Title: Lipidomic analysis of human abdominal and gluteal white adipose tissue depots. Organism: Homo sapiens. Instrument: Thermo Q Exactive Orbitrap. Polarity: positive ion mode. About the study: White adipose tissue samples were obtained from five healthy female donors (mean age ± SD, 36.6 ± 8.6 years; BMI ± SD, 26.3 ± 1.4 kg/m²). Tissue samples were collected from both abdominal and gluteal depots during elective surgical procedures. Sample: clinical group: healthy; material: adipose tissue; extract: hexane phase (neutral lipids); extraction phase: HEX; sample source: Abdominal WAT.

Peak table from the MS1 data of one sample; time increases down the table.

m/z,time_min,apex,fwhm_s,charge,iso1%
744.1710,12.05,3.6e5,13,1,71
549.4887,12.05,3.2e5,16,1,45
311.2583,12.05,3.1e5,21,-,-
407.2843,12.05,1.5e5,262,-,-
878.7476,12.05,9.4e4,53,-,-
411.1198,12.05,8.3e4,88,-,-
518.3705,12.05,8.1e4,93,-,-
558.5107,12.10,7.4e5,13,-,-
523.4734,12.10,1.5e5,19,-,-
392.2655,12.10,1.1e5,235,-,-
429.2612,12.10,9.3e4,24,-,-
558.4023,12.14,1.0e5,233,-,-
866.7787,12.14,7.6e4,86,-,-
700.5754,12.19,1.6e5,43,-,-
340.2935,12.19,1.2e5,24,-,-
552.1979,12.19,9.7e4,128,-,-
888.7661,12.19,8.1e4,59,-,-
315.2536,12.19,7.7e4,102,-,-
327.2171,12.19,7.3e4,67,-,-
657.4869,12.23,1.7e6,13,1,40
664.5886,12.23,8.4e5,13,1,38
601.5231,12.23,6.0e5,21,1,39
685.5203,12.23,5.7e5,11,-,-
680.5636,12.23,3.7e5,11,-,-
619.5307,12.23,2.5e5,11,-,-
905.8367,12.23,1.6e5,345,-,-
728.6051,12.23,1.4e5,27,-,-
796.7391,12.23,1.2e5,345,-,-
408.2313,12.23,9.5e4,123,-,-
257.1000,12.23,7.2e4,32,-,-
436.3431,12.28,1.1e6,323,1,29
575.5042,12.28,9.3e5,13,1,36
337.2740,12.28,8.9e5,16,1,20
564.4998,12.28,2.8e5,13,-,-
684.5793,12.28,2.2e5,51,1,44
569.4553,12.28,1.6e5,11,-,-
689.5330,12.28,1.4e5,48,-,-
795.7271,12.28,9.7e4,128,-,-
289.2743,12.28,8.4e4,69,-,-
711.5978,12.28,7.7e4,45,-,-
302.2331,12.28,7.2e4,72,-,-
752.6048,12.28,7.1e4,24,-,-
600.5213,12.32,9.4e5,32,-,-
659.5055,12.32,8.1e5,19,1,44
406.2808,12.32,7.3e5,224,-,-
605.4769,12.32,6.1e5,24,1,36
683.4843,12.32,4.9e5,13,-,-
593.5145,12.32,2.3e5,11,-,-
314.2775,12.32,2.2e5,19,-,-
574.5418,12.32,2.0e5,11,-,-
621.4502,12.32,1.8e5,24,-,-
647.4655,12.32,1.7e5,24,-,-
847.7600,12.32,1.1e5,267,-,-
522.3858,12.32,1.0e5,93,-,-
261.2218,12.32,9.4e4,251,-,-
571.4613,12.32,9.3e4,123,-,-
879.7473,12.32,9.0e4,83,-,-
703.5471,12.32,8.4e4,35,-,-
491.3762,12.32,7.5e4,13,-,-
939.7638,12.36,3.0e5,11,1,66
524.5415,12.36,2.4e5,11,-,-
266.1732,12.36,8.6e4,40,-,-
766.6203,12.36,7.7e4,83,-,-
469.3939,12.36,7.5e4,32,-,-
934.8088,12.41,3.6e5,11,1,57
550.5572,12.41,2.6e5,11,-,-
666.5318,12.41,1.6e5,11,-,-
577.4824,12.45,1.8e5,13,-,-
626.5368,12.50,1.1e6,35,1,44
631.4927,12.50,6.1e5,27,1,41
545.5096,12.50,4.1e5,11,-,-
662.5736,12.50,2.6e5,16,-,-
667.5300,12.50,1.9e5,19,-,-
908.7920,12.50,1.5e5,24,1,71
394.3024,12.50,1.4e5,174,-,-
601.4742,12.50,1.2e5,11,-,-
619.4928,12.50,7.8e4,13,-,-
426.8426,12.50,7.2e4,24,-,-
456.1415,12.50,6.8e4,13,-,-
341.2693,12.50,6.6e4,29,-,-
315.2729,12.54,7.3e4,21,-,-
340.3945,12.54,7.1e4,24,-,-
919.8167,12.59,7.1e4,27,-,-
442.3023,12.63,1.1e5,174,-,-
597.4870,12.67,4.9e5,11,-,-
529.4631,12.67,4.7e5,11,-,-
624.5578,12.67,3.6e5,13,1,42
629.5133,12.67,2.4e5,13,-,-
685.5821,12.67,7.1e4,11,-,-
923.2934,12.72,4.9e5,11,1,84
922.2927,12.72,4.9e5,11,-,-
743.5812,12.72,2.8e5,21,1,51
683.5236,12.72,2.5e5,24,1,37
679.5717,12.72,1.9e5,45,-,-
568.4285,12.72,1.9e5,11,-,-
358.1511,12.72,1.0e5,157,-,-
652.5526,12.76,9.1e5,16,1,50
657.5084,12.76,5.3e5,16,1,67
738.6256,12.76,4.6e5,53,1,48
603.4975,12.76,4.5e5,16,1,38
